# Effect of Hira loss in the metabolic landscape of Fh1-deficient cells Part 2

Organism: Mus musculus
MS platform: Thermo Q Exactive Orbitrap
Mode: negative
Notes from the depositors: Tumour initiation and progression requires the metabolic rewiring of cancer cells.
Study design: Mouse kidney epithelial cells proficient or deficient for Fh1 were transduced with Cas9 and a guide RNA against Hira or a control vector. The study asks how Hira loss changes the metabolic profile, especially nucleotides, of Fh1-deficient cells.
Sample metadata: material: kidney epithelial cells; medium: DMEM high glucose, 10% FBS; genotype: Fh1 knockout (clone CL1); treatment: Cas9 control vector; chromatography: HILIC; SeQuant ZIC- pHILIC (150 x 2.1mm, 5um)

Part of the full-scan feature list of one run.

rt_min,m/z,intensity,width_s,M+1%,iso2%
11.71,242.052,5.6e5,6,-,-
11.71,118.051,4.9e5,91,-,-
11.71,349.108,1.2e5,6,-,-
11.71,241.218,1.2e5,6,-,-
11.71,298.114,1.0e5,5,-,-
11.71,201.077,1.0e5,9,-,-
11.71,242.104,9.8e4,6,-,-
11.71,347.060,9.7e4,20,-,-
11.71,331.072,9.3e4,8,-,-
11.73,351.070,1.2e6,9,11,-
11.73,145.062,1.1e6,9,-,-
11.73,132.030,7.8e5,9,-,-
11.73,229.012,7.2e5,7,-,-
11.73,88.040,6.1e5,21,-,-
11.73,103.999,5.5e5,25,-,-
11.73,154.062,5.1e5,7,-,-
11.73,325.126,3.1e5,6,-,-
11.73,362.123,2.5e5,10,-,-
11.73,253.050,2.3e5,7,-,-
11.73,284.099,2.2e5,6,-,-
11.73,350.041,1.8e5,8,-,-
11.73,299.015,1.7e5,10,-,-
11.73,188.093,1.7e5,7,-,-
11.73,539.147,1.6e5,9,-,-
11.73,177.040,1.5e5,12,-,-
11.73,360.141,1.5e5,6,-,-
11.73,401.006,1.3e5,5,-,-
11.73,239.017,1.3e5,5,-,-
11.73,241.031,1.3e5,11,-,-
11.73,117.031,1.2e5,9,-,-
11.73,113.036,1.2e5,11,-,-
11.73,381.102,1.2e5,5,-,-
11.73,214.049,1.1e5,7,-,-
11.73,564.169,1.0e5,7,-,-
11.73,308.058,1.0e5,7,-,-
11.73,282.034,9.5e4,5,-,-
11.73,111.045,9.2e4,11,-,-
11.73,744.232,9.1e4,5,-,-
11.73,306.048,8.6e4,34,-,-
11.73,211.002,8.5e4,9,-,-
11.76,366.109,9.5e5,7,-,-
11.76,217.030,7.4e5,6,-,-
11.76,201.038,7.4e5,11,-,-
11.76,260.980,6.8e5,9,-,-
11.76,258.982,6.6e5,9,-,-
11.76,349.162,6.1e5,6,-,-
11.76,417.189,6.0e5,7,26,-
11.76,558.065,5.1e5,11,18,-
11.76,283.030,4.4e5,7,-,-
11.76,225.062,3.8e5,10,-,-
11.76,249.055,3.4e5,9,-,-
11.76,306.062,3.2e5,8,-,-
11.76,125.024,2.8e5,11,-,-
11.76,547.169,2.6e5,6,-,-
11.76,124.007,2.6e5,7,-,-
11.76,293.087,2.0e5,5,-,-
11.76,80.917,1.7e5,9,-,-
11.76,517.165,1.7e5,9,-,-
11.76,171.041,1.6e5,10,-,-
11.76,245.028,1.5e5,11,-,-
11.76,204.052,1.4e5,5,-,-
11.76,374.157,1.3e5,6,-,-
11.76,216.088,1.0e5,6,-,-
11.76,337.056,9.3e4,6,-,-
11.78,274.105,6.3e5,9,18,-
11.78,300.049,5.7e5,11,-,-
11.78,239.077,5.2e5,7,-,-
11.78,174.947,5.2e5,6,-,-
11.78,133.014,4.2e5,6,-,-
11.78,278.981,3.9e5,9,-,-
11.78,263.039,2.7e5,11,-,-
11.78,139.007,2.5e5,11,-,-
11.78,390.145,2.5e5,7,-,-
11.78,246.017,2.2e5,7,-,-
11.78,511.107,1.9e5,5,-,-
11.78,439.086,1.8e5,6,-,-
11.78,159.030,1.6e5,9,-,-
11.78,78.919,1.6e5,10,-,-
11.78,441.103,1.5e5,9,-,-
11.78,260.089,1.4e5,6,-,-
11.78,95.976,1.3e5,9,-,-
11.78,185.057,1.2e5,10,-,-
11.78,219.036,1.1e5,9,-,-
11.78,324.946,1.1e5,5,-,-
11.78,235.014,1.0e5,10,-,-
11.78,265.148,9.9e4,15,-,-
11.78,309.085,9.5e4,10,-,-
11.78,245.033,9.2e4,21,-,-
11.80,129.019,1.0e6,11,-,-
11.80,228.957,4.4e5,7,-,-
11.80,335.080,2.7e5,6,-,-
11.80,404.054,2.4e5,14,-,-
11.80,259.023,2.4e5,9,-,-
11.80,551.101,2.3e5,5,-,-
11.80,380.079,2.2e5,7,-,-
11.80,183.974,2.1e5,7,-,-
11.80,297.047,2.1e5,115,-,-
11.80,373.000,2.1e5,6,-,-
11.80,172.025,1.9e5,14,-,-
11.80,367.065,1.9e5,5,-,-
11.80,141.019,1.8e5,11,-,-
11.80,187.001,1.6e5,4,-,-
11.80,371.037,1.5e5,6,-,-
11.80,357.041,1.5e5,5,-,-
11.82,363.034,6.8e5,6,-,-
11.82,221.118,6.5e5,31,-,-
11.82,493.027,5.6e5,6,-,-
11.82,201.017,5.2e5,7,-,-
11.82,266.968,4.9e5,6,-,-
11.82,408.078,3.9e5,6,-,-
11.82,394.067,3.1e5,7,-,-
11.82,407.123,3.0e5,7,-,-
11.82,360.017,2.6e5,6,-,-
11.82,117.008,1.8e5,5,-,-
11.82,811.122,1.5e5,12,-,-
11.82,190.973,1.4e5,9,-,-
11.82,484.099,1.4e5,5,-,-
11.82,474.059,1.3e5,5,-,-
11.82,196.002,1.1e5,9,-,-
11.82,365.050,1.0e5,10,-,-
11.84,268.916,9.6e5,9,-,-
11.84,483.043,7.7e5,5,-,-
11.84,371.015,4.0e5,6,-,-
11.84,317.028,3.5e5,6,-,-
11.84,248.957,3.3e5,5,-,-
11.84,416.967,3.1e5,6,-,-
11.84,221.182,2.3e5,110,-,-
11.84,96.966,1.9e5,6,-,-
11.84,628.558,1.3e5,12,-,-
11.84,154.975,1.2e5,9,-,-
11.86,380.946,2.5e5,5,-,-
11.86,380.027,2.2e5,6,-,-
11.86,517.113,1.9e5,10,-,-
11.86,324.974,1.5e5,5,-,-
11.88,84.009,7.7e5,37,-,-
11.88,776.074,6.1e5,8,33,-
11.88,103.004,3.9e5,14,-,-
11.88,266.958,3.5e5,8,-,-
11.88,789.141,2.0e5,11,32,-
11.88,192.018,1.8e5,9,-,-
11.88,322.045,1.5e5,10,-,-
11.88,798.055,1.2e5,8,-,-
11.88,817.162,1.2e5,11,-,-
11.88,309.005,1.2e5,6,-,-
11.88,173.082,1.1e5,17,-,-
11.88,94.030,1.1e5,42,-,-
11.88,95.980,8.6e4,19,-,-
11.90,98.025,8.9e5,49,-,-
11.90,74.025,3.0e5,15,-,-
11.90,151.522,2.9e5,10,-,-
11.90,817.112,2.8e5,9,-,-
11.90,243.028,1.2e5,10,-,-
11.90,112.999,1.1e5,21,-,-
11.92,839.094,2.8e5,8,30,-
11.92,684.053,2.2e5,9,31,-
11.92,219.187,1.1e5,12,-,-
11.94,232.010,9.7e4,13,-,-
11.96,726.033,1.2e5,13,-,-
11.98,315.013,3.2e5,10,-,-
11.98,194.997,2.0e5,9,-,-
12.01,399.010,5.8e5,9,12,-
12.01,635.122,8.4e4,9,-,-
12.03,536.096,3.8e5,7,18,-
12.03,375.034,3.4e5,5,-,-
12.03,194.906,1.4e5,7,-,-
12.05,191.020,1.0e6,11,-,-
12.05,260.089,5.8e5,7,10,-
12.05,347.040,5.4e5,9,16,-
12.05,459.032,4.3e5,6,12,-
12.05,233.078,3.9e5,7,-,-
12.05,448.005,3.1e5,6,-,-
12.05,306.990,2.5e5,5,-,-
12.05,100.986,2.3e5,71,-,-
12.05,195.051,1.6e5,7,-,-
12.05,90.971,1.6e5,16,-,-
12.05,733.107,1.2e5,6,-,-
12.07,140.012,3.7e5,9,-,-
12.07,259.023,2.0e5,5,-,-
12.09,96.960,1.1e6,5,-,-
12.09,200.986,5.5e5,6,-,-
12.09,545.982,1.3e5,4,-,-
12.11,102.056,3.5e5,231,-,-
12.11,621.976,2.6e5,15,-,-
12.11,525.002,1.2e5,9,-,-
12.11,194.082,9.0e4,6,-,-
12.13,231.027,4.6e5,10,-,-
12.13,591.977,2.0e5,5,-,-
12.13,280.036,1.8e5,16,-,-
12.13,369.082,1.3e5,11,-,-
12.15,404.054,1.1e6,25,-,-
12.15,176.926,6.3e5,11,-,-
12.15,431.036,5.3e5,9,-,-
12.15,494.000,3.9e5,6,-,-
12.15,249.150,2.9e5,244,-,-
12.15,298.046,2.2e5,10,-,-
12.17,782.808,7.1e5,16,-,-
12.17,392.905,5.5e5,11,-,-
12.17,132.946,4.4e5,14,-,-
12.17,236.903,3.7e5,14,-,-
12.17,504.011,3.6e5,7,-,-
12.17,219.062,3.2e5,11,-,-
12.17,415.845,2.4e5,7,-,-
12.19,523.999,9.2e5,16,-,-
12.19,412.869,1.8e5,15,-,-
12.19,73.233,1.4e5,10,-,-
12.19,398.886,1.2e5,14,-,-
12.19,88.049,1.1e5,31,-,-
12.21,334.880,1.1e6,16,-,-
12.21,314.906,1.1e6,35,-,-
12.21,216.928,9.6e5,28,-,-
12.21,791.321,4.9e5,12,-,-
12.21,742.333,2.3e5,14,-,-
12.21,125.097,2.3e5,26,-,-
12.21,502.030,2.2e5,15,-,-
12.23,174.947,8.9e5,15,-,-
12.23,684.832,8.8e5,25,-,-
12.23,195.022,3.5e5,10,-,-
12.23,156.012,3.4e5,8,-,-
12.23,213.079,3.2e5,565,-,-
12.23,194.916,3.1e5,10,-,-
12.23,880.786,3.0e5,19,-,-
12.23,134.943,1.3e5,11,-,-
12.25,308.058,1.0e6,19,-,-
12.25,96.943,5.8e5,11,-,-
12.25,96.975,4.1e5,23,-,-
12.25,185.155,3.6e5,337,-,-
12.25,130.087,3.3e5,240,-,-
12.25,198.918,2.9e5,15,-,-
12.25,432.856,1.9e5,14,-,-
12.25,246.073,1.8e5,11,-,-
12.27,221.060,3.6e5,9,-,-
12.27,406.035,3.1e5,10,-,-
12.27,176.872,1.5e5,14,-,-
12.30,840.311,3.1e5,23,-,-
12.30,513.822,2.3e5,8,-,-
12.30,514.824,1.6e5,11,-,-
12.30,322.044,1.6e5,9,-,-
12.32,96.980,3.4e5,19,-,-
12.32,490.881,1.5e5,15,-,-
12.32,102.020,1.5e5,4,-,-
12.32,127.040,1.3e5,13,-,-
12.34,230.991,3.8e5,11,-,-
12.34,118.951,2.0e5,33,-,-
12.34,181.072,1.8e5,36,-,-
12.36,80.965,3.8e5,29,-,-
12.38,203.067,4.1e5,9,-,-
12.40,84.009,9.7e5,55,-,-
12.40,87.009,7.9e5,21,-,-
12.40,74.025,3.1e5,150,-,-
12.40,135.082,1.6e5,11,-,-
12.42,251.165,3.0e5,18,-,-
12.42,804.790,2.2e5,13,-,-
12.42,445.054,1.9e5,5,-,-
12.42,234.158,1.7e5,6,-,-
12.42,552.954,1.5e5,6,-,-
12.42,478.922,1.5e5,8,-,-
12.42,93.019,1.4e5,5,-,-
12.44,610.800,9.5e5,29,-,-
12.44,102.064,5.2e5,217,-,-
12.44,359.015,2.2e5,8,-,-
12.44,227.202,1.9e5,64,-,-
12.44,323.029,1.4e5,6,-,-
12.44,113.061,1.4e5,320,-,-
12.44,136.962,1.2e5,6,-,-
12.44,284.268,1.2e5,8,-,-
12.44,144.067,1.1e5,318,-,-
12.46,115.011,4.8e5,10,-,-
12.46,454.977,3.7e5,20,-,-
12.46,261.038,2.9e5,11,-,-
12.46,534.805,2.0e5,16,-,-
12.46,107.050,1.5e5,20,-,-
12.49,129.019,2.3e5,18,-,-
12.51,510.860,7.1e5,19,-,-
12.51,287.995,1.7e5,8,-,-
12.51,112.999,1.4e5,155,-,-
12.51,600.008,1.0e5,9,-,-
12.53,706.815,2.6e5,14,-,-
12.53,112.041,1.3e5,331,-,-
12.53,176.944,1.3e5,18,-,-
12.53,191.129,1.1e5,151,-,-
12.53,697.985,1.1e5,11,-,-
12.53,99.020,8.7e4,5,-,-
12.55,608.837,4.3e5,18,-,-
12.55,601.988,2.1e5,15,-,-
12.55,109.041,2.1e5,5,-,-
12.55,632.782,1.2e5,15,-,-
12.55,125.036,9.9e4,6,-,-
12.57,189.052,8.8e5,10,-,-
12.57,181.072,1.6e5,320,-,-
12.57,532.841,1.5e5,13,-,-
12.57,166.975,1.3e5,5,-,-
12.57,462.922,9.0e4,8,-,-
12.59,152.986,9.3e5,8,-,-
12.59,73.029,8.7e5,8,-,-
12.59,364.945,7.5e5,11,-,-
12.59,150.980,2.2e5,14,-,-
12.59,256.236,1.5e5,314,-,-
12.59,434.865,1.0e5,13,-,-
12.61,268.916,1.6e5,10,-,-
12.61,489.994,1.2e5,11,-,-
12.61,630.819,1.2e5,16,-,-
12.61,429.021,1.1e5,8,-,-
12.61,728.795,8.6e4,11,-,-
12.63,71.014,5.5e5,5,-,-
12.63,119.071,1.3e5,323,-,-
12.65,535.038,8.6e5,9,16,-
12.65,145.062,6.6e5,5,-,-
12.65,241.012,4.7e5,9,-,-
12.65,606.075,3.8e5,9,-,-
12.65,98.967,3.5e5,6,-,-
12.65,611.145,3.0e5,6,-,-
12.65,146.046,2.4e5,5,-,-
12.65,183.082,2.1e5,61,-,-
12.65,280.036,1.9e5,5,-,-
12.65,93.019,1.5e5,314,-,-
12.65,244.059,1.3e5,11,-,-
12.65,169.123,9.9e4,28,-,-
12.65,187.098,9.4e4,13,-,-
12.68,289.033,1.1e6,13,9,-
12.68,387.010,5.9e5,11,-,-
12.68,876.978,1.3e5,10,-,-
12.68,82.030,1.1e5,314,-,-
12.70,583.047,8.2e5,10,11,-
12.70,681.024,4.7e5,10,12,-
12.70,779.001,2.7e5,10,-,-
12.70,110.025,1.3e5,319,-,-
12.70,484.987,1.2e5,9,-,-
12.70,95.025,1.0e5,308,-,-
12.70,169.066,9.9e4,20,-,-
12.70,158.082,9.7e4,34,-,-
12.72,271.105,1.0e6,9,13,-
12.72,485.069,8.1e5,11,15,-
12.72,677.216,3.8e5,6,20,-
12.72,80.965,3.3e5,14,-,-
12.72,579.238,3.2e5,6,22,-
12.72,144.054,2.7e5,6,-,-
12.72,605.029,2.5e5,11,-,-
12.72,290.113,2.1e5,8,-,-
12.72,703.007,2.1e5,11,-,-
12.72,775.194,2.0e5,8,-,-
12.72,507.052,1.7e5,10,-,-
12.72,311.098,1.4e5,8,-,-
12.72,587.030,1.4e5,10,-,-
12.72,124.122,1.3e5,313,-,-
12.72,873.171,1.3e5,6,-,-
12.72,173.104,1.1e5,6,-,-
12.72,800.983,1.1e5,8,-,-
12.72,409.075,1.1e5,9,-,-
12.72,198.992,9.1e4,31,-,-
12.72,239.129,9.0e4,13,-,-
12.74,282.020,1.1e6,10,18,-
12.74,98.025,8.2e5,13,-,-
12.74,115.040,5.5e5,26,5,-
12.74,855.171,2.5e5,9,28,-
12.76,663.026,5.7e5,11,18,-
12.76,761.003,2.0e5,11,-,-
12.78,88.040,4.3e5,158,-,-
12.78,685.008,2.3e5,11,20,-
12.78,782.985,2.1e5,13,30,-
12.78,248.973,1.4e5,130,-,-
12.80,480.982,3.9e5,19,13,-
12.80,123.902,1.0e5,108,-,-
12.80,199.134,1.0e5,20,-,-
12.80,732.048,9.1e4,9,-,-
12.82,184.002,4.8e5,9,-,-
12.82,414.846,3.9e5,8,-,-
12.82,281.979,1.8e5,8,-,-
12.82,532.842,1.2e5,8,-,-
12.82,706.813,1.2e5,4,-,-
12.82,630.818,9.4e4,5,-,-
12.86,132.030,5.8e5,9,-,-
12.86,362.051,4.5e5,13,11,-
12.86,103.999,4.0e5,40,-,-
12.86,273.013,1.8e5,9,-,-
12.86,154.087,1.2e5,332,-,-
12.86,796.113,8.8e4,5,-,-
12.88,175.036,9.7e5,9,5,-
12.88,94.981,8.3e5,18,-,-
12.88,98.025,8.0e5,19,-,-
12.88,425.081,6.3e5,9,15,-
12.88,221.182,2.1e5,320,-,-
12.88,821.898,1.8e5,28,-,-
12.88,403.556,1.6e5,13,-,-
12.88,598.949,1.2e5,10,-,-
12.88,523.058,1.1e5,9,-,-
12.88,799.921,1.1e5,19,-,-
12.88,223.028,1.0e5,309,-,-
12.88,370.990,8.7e4,6,-,-
12.91,263.475,8.9e5,15,24,-
12.91,500.973,7.1e5,11,12,-
12.91,701.943,6.1e5,18,17,-
12.91,723.923,4.3e5,28,-,-
12.91,98.967,3.6e5,183,-,-
12.91,178.051,1.7e5,319,-,-
12.91,219.186,1.1e5,50,-,-
12.91,543.935,9.0e4,7,-,-
12.93,272.000,1.2e6,10,15,4
12.93,170.997,1.1e6,51,-,-
12.93,319.044,4.7e5,10,-,-
12.93,369.977,3.3e5,11,-,-
